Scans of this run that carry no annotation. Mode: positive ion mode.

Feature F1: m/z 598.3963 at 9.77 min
- 207.099,10
- 221.146,11
- 249.928,9
- 291.203,9
- 296.899,8
- 305.176,10
- 309.205,9
- 398.883,10
- 596.578,8
- 598.400,100

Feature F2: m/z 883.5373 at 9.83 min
- 158.970,9
- 226.950,9
- 342.251,9
- 409.228,9
- 473.107,11
- 703.244,9
- 767.663,10
- 802.459,9
- 881.593,10
- 883.536,100

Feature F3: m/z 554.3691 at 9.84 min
- 117.960,13
- 225.150,10
- 240.954,12
- 243.133,11
- 285.067,11
- 313.277,11
- 358.357,10
- 417.298,10
- 434.890,10
- 554.369,100

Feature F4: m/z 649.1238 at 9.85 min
- 433.236,12
- 465.224,14
- 503.249,15
- 522.294,11
- 537.250,14
- 549.287,21
- 566.294,13
- 575.272,13
- 647.439,23
- 649.121,100

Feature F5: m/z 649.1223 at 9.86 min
- 226.948,10
- 362.923,8
- 450.279,8
- 503.245,11
- 549.279,10
- 575.261,12
- 576.301,9
- 593.276,11
- 647.435,12
- 649.124,100

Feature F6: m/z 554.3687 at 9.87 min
- 299.266,8
- 336.250,7
- 358.267,6
- 373.183,7
- 539.495,6
- 543.360,8
- 551.687,7
- 551.885,7
- 552.390,9
- 554.370,100

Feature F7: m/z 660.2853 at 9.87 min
- 250.872,21
- 320.870,36
- 424.851,28
- 522.199,23
- 592.513,22
- 592.803,22
- 599.257,31
- 627.259,28
- 628.411,24
- 660.288,100

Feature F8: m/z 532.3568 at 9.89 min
- 177.114,8
- 181.986,9
- 226.948,10
- 336.798,10
- 449.168,10
- 453.785,8
- 526.273,9
- 529.877,10
- 530.369,13
- 532.357,100

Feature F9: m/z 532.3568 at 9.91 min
- 144.074,5
- 153.051,5
- 223.098,5
- 226.950,7
- 329.240,7
- 465.220,11
- 521.371,11
- 522.358,5
- 530.384,8
- 532.357,100

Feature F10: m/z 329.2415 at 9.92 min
- 245.872,4
- 265.184,3
- 268.273,4
- 272.885,3
- 285.284,6
- 286.281,13
- 304.325,3
- 327.184,3
- 327.237,4
- 329.244,100

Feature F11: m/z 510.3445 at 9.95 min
- 226.956,6
- 254.139,5
- 279.816,5
- 331.983,5
- 373.212,5
- 499.366,11
- 499.851,5
- 500.363,7
- 508.578,16
- 510.347,100

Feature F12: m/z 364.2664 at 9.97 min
- 140.015,9
- 158.964,16
- 182.064,11
- 226.951,24
- 320.878,8
- 330.278,7
- 362.242,10
- 362.359,8
- 362.691,7
- 364.268,100

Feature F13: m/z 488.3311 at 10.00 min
- 245.134,8
- 303.856,6
- 349.272,7
- 416.183,6
- 452.291,6
- 477.370,9
- 485.359,7
- 485.519,6
- 486.291,7
- 488.334,100

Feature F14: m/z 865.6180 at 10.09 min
- 301.206,14
- 320.862,15
- 410.465,15
- 625.372,12
- 655.262,29
- 728.776,12
- 795.388,65
- 796.399,26
- 851.458,16
- 865.621,100

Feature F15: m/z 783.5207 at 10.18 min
- 226.951,6
- 373.108,11
- 413.263,6
- 497.308,13
- 569.329,25
- 570.332,9
- 625.391,8
- 639.407,6
- 667.438,6
- 783.523,100

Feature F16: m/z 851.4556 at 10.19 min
- 226.952,39
- 413.264,28
- 463.281,25
- 495.300,16
- 583.252,52
- 595.220,25
- 783.514,26
- 805.499,27
- 814.481,20
- 851.452,100

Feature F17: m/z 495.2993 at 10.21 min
- 159.962,2
- 171.105,2
- 226.951,9
- 242.287,2
- 370.841,2
- 451.372,2
- 455.122,2
- 492.552,3
- 493.248,3
- 495.298,100

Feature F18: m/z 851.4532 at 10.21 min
- 226.950,19
- 466.529,18
- 583.255,33
- 595.213,25
- 697.439,17
- 720.090,18
- 783.518,45
- 784.525,19
- 805.500,21
- 851.456,100

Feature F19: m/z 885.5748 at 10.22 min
- 226.952,31
- 410.468,18
- 413.267,53
- 413.320,11
- 414.271,15
- 494.561,28
- 495.300,100
- 496.303,41
- 497.313,39
- 852.474,11

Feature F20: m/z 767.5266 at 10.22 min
- 226.953,45
- 362.927,13
- 433.261,11
- 497.312,24
- 511.290,34
- 513.289,12
- 566.899,11
- 764.490,11
- 765.502,17
- 767.525,100

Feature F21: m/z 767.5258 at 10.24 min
- 226.952,19
- 313.280,7
- 430.246,6
- 430.914,7
- 497.310,7
- 498.318,7
- 511.286,25
- 512.290,9
- 566.885,9
- 767.527,100

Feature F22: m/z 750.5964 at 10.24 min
- 158.963,9
- 159.083,5
- 226.953,8
- 301.145,13
- 360.321,7
- 413.266,100
- 414.265,27
- 679.465,5
- 709.379,9
- 711.370,6

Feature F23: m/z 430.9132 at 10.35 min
- 90.973,14
- 107.027,9
- 165.014,8
- 226.951,100
- 320.868,13
- 362.919,10
- 366.981,9
- 374.754,9
- 428.296,16
- 429.331,9

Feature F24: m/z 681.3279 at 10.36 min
- 226.955,26
- 565.280,23
- 575.269,16
- 579.299,23
- 593.305,22
- 594.320,29
- 595.320,29
- 596.325,15
- 636.290,18
- 681.328,100

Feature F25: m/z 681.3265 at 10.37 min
- 226.953,21
- 493.258,22
- 494.270,10
- 521.295,16
- 565.274,8
- 575.266,12
- 579.295,11
- 594.321,24
- 595.325,17
- 681.330,100

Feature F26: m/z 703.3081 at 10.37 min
- 226.952,46
- 362.930,23
- 430.915,40
- 498.904,27
- 593.313,16
- 599.258,23
- 601.271,16
- 615.290,41
- 616.299,62
- 703.310,100

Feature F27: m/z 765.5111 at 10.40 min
- 226.950,12
- 313.271,4
- 497.306,6
- 498.315,5
- 509.272,8
- 510.276,6
- 522.580,5
- 762.503,10
- 763.510,9
- 765.512,100

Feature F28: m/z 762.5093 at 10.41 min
- 226.952,33
- 251.198,30
- 344.287,27
- 497.311,100
- 498.309,47
- 509.272,91
- 510.274,42
- 563.721,25
- 745.487,26
- 762.513,96

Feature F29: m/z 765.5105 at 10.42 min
- 158.964,3
- 226.954,3
- 291.191,5
- 497.306,7
- 498.310,4
- 509.272,10
- 510.271,3
- 762.515,2
- 763.504,5
- 765.511,100

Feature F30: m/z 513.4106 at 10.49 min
- 226.951,7
- 242.926,7
- 296.264,7
- 320.879,7
- 442.871,7
- 445.391,7
- 453.785,7
- 511.342,9
- 511.815,7
- 513.411,100

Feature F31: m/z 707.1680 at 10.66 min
- 158.963,10
- 184.884,4
- 226.954,11
- 357.063,4
- 430.917,6
- 432.915,5
- 500.913,5
- 534.252,10
- 705.468,11
- 707.167,100

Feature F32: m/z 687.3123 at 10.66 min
- 226.953,17
- 429.093,12
- 527.217,26
- 528.209,17
- 542.228,14
- 599.261,14
- 641.275,12
- 642.275,27
- 643.288,23
- 687.318,100

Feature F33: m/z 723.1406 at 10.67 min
- 135.053,6
- 226.951,13
- 362.922,8
- 430.919,7
- 503.312,7
- 685.438,13
- 685.612,7
- 720.588,8
- 721.471,8
- 723.142,100

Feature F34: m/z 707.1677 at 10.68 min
- 158.966,3
- 159.968,2
- 226.951,4
- 345.008,2
- 363.932,2
- 430.913,4
- 432.926,2
- 498.890,2
- 534.246,2
- 707.168,100

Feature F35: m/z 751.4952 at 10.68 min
- 127.037,4
- 185.045,7
- 226.952,4
- 237.220,4
- 311.257,11
- 495.292,65
- 496.297,20
- 497.298,13
- 578.515,5
- 751.497,100

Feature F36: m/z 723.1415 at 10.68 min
- 226.951,12
- 243.941,12
- 311.253,7
- 678.449,7
- 685.433,7
- 686.432,8
- 687.959,8
- 720.823,8
- 721.463,8
- 723.143,100

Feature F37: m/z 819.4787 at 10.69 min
- 158.961,10
- 226.950,16
- 495.291,62
- 496.296,14
- 751.495,100
- 752.495,51
- 753.505,12
- 754.513,13
- 774.479,10
- 816.052,11

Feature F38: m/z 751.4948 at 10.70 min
- 185.042,2
- 226.955,2
- 237.223,3
- 279.189,2
- 311.259,4
- 312.256,2
- 495.295,34
- 496.298,11
- 709.377,2
- 751.498,100

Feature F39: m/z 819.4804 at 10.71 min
- 226.952,22
- 430.910,10
- 467.537,14
- 495.292,83
- 496.300,26
- 497.308,10
- 751.497,100
- 752.499,66
- 753.516,15
- 755.502,10

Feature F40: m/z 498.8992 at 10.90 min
- 158.966,19
- 184.893,13
- 226.951,100
- 294.942,15
- 320.860,11
- 362.933,21
- 495.572,20
- 496.565,19
- 497.285,9
- 497.352,19

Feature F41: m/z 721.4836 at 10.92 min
- 191.181,6
- 226.952,14
- 420.885,8
- 430.919,9
- 467.259,9
- 495.293,17
- 496.288,11
- 718.814,6
- 719.482,7
- 721.483,100

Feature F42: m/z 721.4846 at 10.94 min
- 158.961,2
- 226.956,3
- 283.225,2
- 311.259,3
- 467.262,6
- 468.270,3
- 495.295,11
- 496.298,4
- 718.809,2
- 721.487,100

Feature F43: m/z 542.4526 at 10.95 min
- 201.857,8
- 216.902,8
- 274.183,8
- 306.896,9
- 320.867,8
- 362.926,9
- 441.299,11
- 524.823,9
- 540.389,8
- 542.453,100

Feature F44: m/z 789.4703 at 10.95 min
- 224.071,5
- 226.953,16
- 299.070,5
- 320.857,5
- 495.288,8
- 553.416,5
- 721.484,100
- 722.489,39
- 723.505,25
- 749.128,6

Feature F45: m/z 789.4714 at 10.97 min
- 158.963,9
- 226.955,14
- 447.911,10
- 467.256,12
- 468.263,11
- 495.287,20
- 498.900,9
- 721.492,100
- 722.485,34
- 723.497,20

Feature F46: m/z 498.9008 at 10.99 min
- 158.962,16
- 226.952,100
- 362.764,4
- 362.930,23
- 388.852,5
- 430.917,6
- 495.569,7
- 496.565,8
- 496.811,4
- 497.374,6

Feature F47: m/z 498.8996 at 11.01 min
- 158.966,33
- 159.968,11
- 184.891,11
- 226.952,100
- 362.930,21
- 430.927,12
- 495.575,25
- 496.317,12
- 496.578,18
- 497.365,9

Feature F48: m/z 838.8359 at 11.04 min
- 158.965,27
- 226.952,100
- 227.952,24
- 430.911,30
- 566.885,38
- 634.875,24
- 702.862,26
- 770.863,14
- 770.909,11
- 838.828,11

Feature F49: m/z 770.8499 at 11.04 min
- 158.963,37
- 215.144,11
- 226.952,100
- 362.925,10
- 363.941,9
- 430.915,16
- 498.905,17
- 566.885,23
- 634.874,30
- 636.429,17

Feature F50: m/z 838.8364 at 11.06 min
- 158.965,24
- 226.952,100
- 362.930,19
- 430.914,35
- 498.902,19
- 566.888,38
- 634.875,38
- 702.862,57
- 770.857,12
- 836.467,13

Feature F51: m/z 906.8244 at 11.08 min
- 226.952,100
- 294.940,25
- 362.928,18
- 430.915,10
- 498.901,12
- 566.891,21
- 634.885,14
- 702.863,14
- 770.855,32
- 903.564,16

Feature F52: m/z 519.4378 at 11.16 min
- 184.890,23
- 226.950,15
- 241.078,16
- 242.295,18
- 270.319,39
- 441.299,19
- 481.301,15
- 516.375,21
- 517.365,24
- 519.440,100

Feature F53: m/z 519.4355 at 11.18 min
- 138.133,6
- 158.966,12
- 184.889,8
- 216.925,7
- 226.952,9
- 270.321,12
- 300.887,7
- 381.295,13
- 517.377,11
- 519.436,100

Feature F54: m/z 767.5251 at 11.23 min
- 158.965,32
- 226.952,100
- 362.926,19
- 430.917,10
- 495.295,13
- 498.893,32
- 566.899,20
- 634.876,18
- 765.493,13
- 767.526,46

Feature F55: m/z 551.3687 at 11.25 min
- 226.945,5
- 275.085,5
- 497.277,100
- 498.284,18
- 499.288,7
- 508.545,12
- 548.334,5
- 548.616,5
- 549.342,9
- 551.371,68

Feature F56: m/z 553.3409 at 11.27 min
- 441.214,4
- 497.280,100
- 498.284,29
- 499.287,8
- 508.548,4
- 509.554,3
- 515.286,4
- 551.372,22
- 551.638,3
- 553.345,3

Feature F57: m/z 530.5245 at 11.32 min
- 107.082,7
- 109.095,7
- 219.220,9
- 220.099,9
- 226.953,34
- 245.136,9
- 326.944,10
- 528.389,8
- 528.555,11
- 530.525,100

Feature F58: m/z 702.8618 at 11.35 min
- 158.963,49
- 226.953,100
- 362.925,33
- 430.916,63
- 498.900,28
- 569.450,12
- 634.408,13
- 638.413,13
- 655.123,12
- 702.864,12

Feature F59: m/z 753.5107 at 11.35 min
- 226.951,35
- 495.294,43
- 496.290,32
- 497.297,11
- 591.462,9
- 709.373,18
- 710.383,25
- 711.377,27
- 712.395,10
- 753.505,100

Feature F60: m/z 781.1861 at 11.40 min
- 226.948,13
- 254.063,5
- 350.754,4
- 356.071,5
- 362.954,4
- 510.850,4
- 555.209,7
- 648.420,4
- 779.509,11
- 781.187,100

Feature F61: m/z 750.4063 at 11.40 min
- 226.952,17
- 311.259,15
- 495.293,81
- 496.300,30
- 497.308,14
- 709.381,100
- 710.383,68
- 711.381,58
- 712.382,23
- 748.506,16

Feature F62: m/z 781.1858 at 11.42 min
- 158.967,3
- 226.949,6
- 276.837,2
- 362.927,2
- 430.919,3
- 442.883,3
- 555.222,3
- 566.897,2
- 779.504,7
- 781.188,100

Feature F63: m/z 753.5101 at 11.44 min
- 226.952,23
- 447.914,19
- 495.291,24
- 497.310,34
- 709.381,99
- 710.385,81
- 711.381,93
- 712.386,27
- 713.392,12
- 753.512,100

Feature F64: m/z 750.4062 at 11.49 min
- 226.951,4
- 495.291,2
- 653.317,3
- 693.345,4
- 695.342,2
- 709.380,100
- 710.384,40
- 711.378,46
- 712.383,17
- 713.384,4

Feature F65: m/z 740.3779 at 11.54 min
- 226.954,25
- 559.270,76
- 560.274,21
- 561.272,17
- 587.268,20
- 588.273,16
- 589.276,10
- 619.295,100
- 620.298,29
- 622.297,12

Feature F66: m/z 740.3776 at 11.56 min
- 158.966,5
- 226.952,9
- 559.271,66
- 560.272,22
- 561.275,8
- 587.263,18
- 588.272,9
- 619.294,100
- 620.294,40
- 621.298,10

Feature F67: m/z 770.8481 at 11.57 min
- 158.964,32
- 226.952,100
- 294.939,12
- 362.928,18
- 417.011,10
- 430.917,28
- 474.071,11
- 498.905,41
- 566.891,20
- 634.880,17

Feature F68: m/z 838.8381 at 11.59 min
- 226.950,100
- 227.951,9
- 294.943,6
- 362.926,11
- 430.910,16
- 566.889,14
- 568.884,6
- 634.875,8
- 702.867,13
- 770.852,11

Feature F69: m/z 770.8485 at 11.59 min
- 158.964,26
- 226.951,100
- 362.930,31
- 417.020,12
- 430.915,31
- 473.074,13
- 498.906,60
- 499.905,20
- 566.889,28
- 702.872,13

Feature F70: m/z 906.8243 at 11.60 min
- 158.964,30
- 226.952,100
- 362.923,32
- 363.918,12
- 430.917,31
- 498.881,13
- 575.276,12
- 634.874,22
- 702.865,14
- 770.855,17

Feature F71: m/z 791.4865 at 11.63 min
- 299.075,6
- 430.921,6
- 469.276,9
- 490.865,5
- 495.296,18
- 709.378,6
- 723.503,100
- 724.503,48
- 725.507,18
- 745.482,7

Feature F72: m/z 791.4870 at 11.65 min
- 226.949,6
- 362.929,4
- 473.311,4
- 495.293,16
- 709.370,5
- 723.502,100
- 724.505,40
- 725.504,17
- 745.482,8
- 746.475,5

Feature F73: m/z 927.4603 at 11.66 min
- 158.964,19
- 226.949,15
- 362.920,10
- 495.292,14
- 641.288,10
- 723.503,100
- 724.502,33
- 725.495,12
- 881.463,11
- 882.456,12

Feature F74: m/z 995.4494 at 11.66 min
- 226.953,19
- 509.270,15
- 723.500,100
- 724.503,34
- 725.503,25
- 726.498,14
- 745.481,8
- 746.474,9
- 949.423,15
- 991.937,9

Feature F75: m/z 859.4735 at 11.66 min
- 145.053,6
- 226.950,11
- 362.922,7
- 469.276,9
- 469.390,6
- 495.290,14
- 498.900,7
- 723.500,100
- 724.508,37
- 725.507,21

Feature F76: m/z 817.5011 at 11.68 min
- 226.952,21
- 362.931,10
- 495.295,19
- 496.300,6
- 749.517,100
- 750.523,45
- 751.532,11
- 762.491,6
- 771.501,9
- 814.736,6

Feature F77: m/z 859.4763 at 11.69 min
- 226.951,17
- 237.228,11
- 362.925,16
- 474.322,9
- 488.888,9
- 495.294,12
- 723.505,100
- 724.502,48
- 725.508,22
- 729.560,10

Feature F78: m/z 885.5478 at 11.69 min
- 226.952,18
- 430.918,11
- 495.298,17
- 496.291,13
- 549.245,11
- 609.267,8
- 749.516,100
- 750.523,64
- 751.526,27
- 885.558,22

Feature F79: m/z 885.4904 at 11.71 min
- 226.950,9
- 362.924,7
- 474.308,8
- 495.293,12
- 496.292,11
- 749.513,100
- 750.521,63
- 751.524,14
- 752.523,6
- 825.507,6

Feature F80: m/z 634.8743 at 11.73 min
- 133.101,12
- 158.964,22
- 226.951,100
- 326.336,10
- 362.926,31
- 363.960,10
- 430.911,59
- 498.903,36
- 631.447,10
- 632.595,13

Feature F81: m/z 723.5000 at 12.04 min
- 157.058,5
- 158.967,5
- 226.953,20
- 263.143,7
- 685.435,100
- 686.438,46
- 687.442,8
- 719.813,6
- 721.453,6
- 721.492,7

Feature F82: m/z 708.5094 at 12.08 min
- 439.202,37
- 495.269,96
- 496.271,43
- 551.327,45
- 552.331,17
- 607.391,27
- 608.383,17
- 663.457,80
- 664.457,33
- 708.512,100

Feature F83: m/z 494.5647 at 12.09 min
- 158.962,3
- 190.908,3
- 226.953,24
- 242.287,5
- 267.980,3
- 270.326,4
- 358.284,4
- 381.306,4
- 438.345,3
- 494.567,100

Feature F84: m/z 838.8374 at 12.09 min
- 158.966,10
- 226.953,100
- 294.943,8
- 362.930,30
- 430.914,18
- 498.899,14
- 566.891,29
- 581.235,17
- 634.880,19
- 702.868,37

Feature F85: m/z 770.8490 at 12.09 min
- 108.083,12
- 158.966,22
- 226.954,100
- 294.938,16
- 362.924,26
- 430.914,25
- 498.901,34
- 566.888,18
- 634.876,15
- 636.880,7

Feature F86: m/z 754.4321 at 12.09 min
- 226.952,26
- 390.220,24
- 392.214,13
- 685.438,100
- 686.437,48
- 710.383,20
- 711.381,18
- 718.464,19
- 719.467,17
- 754.436,73

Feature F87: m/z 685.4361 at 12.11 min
- 685.440,100

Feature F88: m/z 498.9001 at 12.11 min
- 158.964,27
- 226.953,100
- 227.959,13
- 294.943,15
- 362.930,20
- 388.849,10
- 430.919,16
- 495.564,16
- 496.567,9
- 496.829,9

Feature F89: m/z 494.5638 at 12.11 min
- 158.964,9
- 226.954,17
- 270.317,4
- 289.792,3
- 331.734,3
- 362.933,4
- 411.471,4
- 430.927,3
- 474.448,3
- 494.566,100

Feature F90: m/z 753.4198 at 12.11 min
- 390.216,6
- 685.436,100
- 686.442,46
- 687.439,10
- 709.383,15
- 710.388,16
- 711.383,9
- 712.381,7
- 718.463,11
- 753.422,8

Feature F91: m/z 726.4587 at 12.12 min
- 685.439,100
- 686.441,42
- 687.444,11
- 688.446,3

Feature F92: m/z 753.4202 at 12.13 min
- 685.436,100
- 686.438,57
- 687.437,10
- 709.380,12
- 710.378,14
- 711.379,29
- 712.382,9
- 718.466,10
- 749.513,11
- 753.414,24

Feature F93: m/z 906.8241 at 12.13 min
- 158.963,16
- 226.952,100
- 294.940,21
- 362.927,16
- 634.886,29
- 686.448,14
- 702.855,22
- 770.849,15
- 837.473,32
- 838.847,13

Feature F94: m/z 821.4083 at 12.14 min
- 157.081,8
- 161.106,12
- 226.950,10
- 340.953,8
- 345.189,8
- 685.436,100
- 686.437,50
- 687.438,15
- 688.444,11
- 703.445,9

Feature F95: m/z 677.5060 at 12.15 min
- 435.283,14
- 439.204,14
- 440.208,21
- 495.267,81
- 496.272,37
- 551.328,32
- 552.333,12
- 607.384,22
- 663.452,100
- 664.456,41

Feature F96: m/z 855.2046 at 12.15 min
- 72.046,6
- 158.962,15
- 189.140,10
- 194.160,8
- 226.950,21
- 259.135,6
- 566.886,6
- 719.846,8
- 853.530,8
- 855.204,100

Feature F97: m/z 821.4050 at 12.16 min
- 158.098,13
- 226.949,22
- 298.925,12
- 300.921,13
- 345.214,13
- 362.925,16
- 685.433,100
- 686.440,46
- 687.437,17
- 688.433,12

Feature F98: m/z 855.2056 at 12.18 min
- 138.838,8
- 189.139,18
- 226.950,11
- 294.938,11
- 362.926,14
- 430.908,15
- 685.433,10
- 719.854,10
- 853.629,8
- 855.200,100

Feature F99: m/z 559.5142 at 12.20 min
- 216.927,16
- 226.953,25
- 352.901,19
- 362.927,12
- 366.931,10
- 498.904,12
- 556.602,10
- 557.443,15
- 557.483,12
- 559.517,100

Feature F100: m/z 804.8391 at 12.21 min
- 146.118,100
- 147.121,16
- 226.952,37
- 228.954,6
- 362.929,27
- 430.911,11
- 566.894,10
- 567.893,6
- 634.872,10
- 702.863,7

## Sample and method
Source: Cyanobacteria
Acquired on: maXis
Preparation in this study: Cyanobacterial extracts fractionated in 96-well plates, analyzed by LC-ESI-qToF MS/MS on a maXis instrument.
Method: LC-ESI-qToF MS/MS, maXis
Title: Cyanobacteria
Accession: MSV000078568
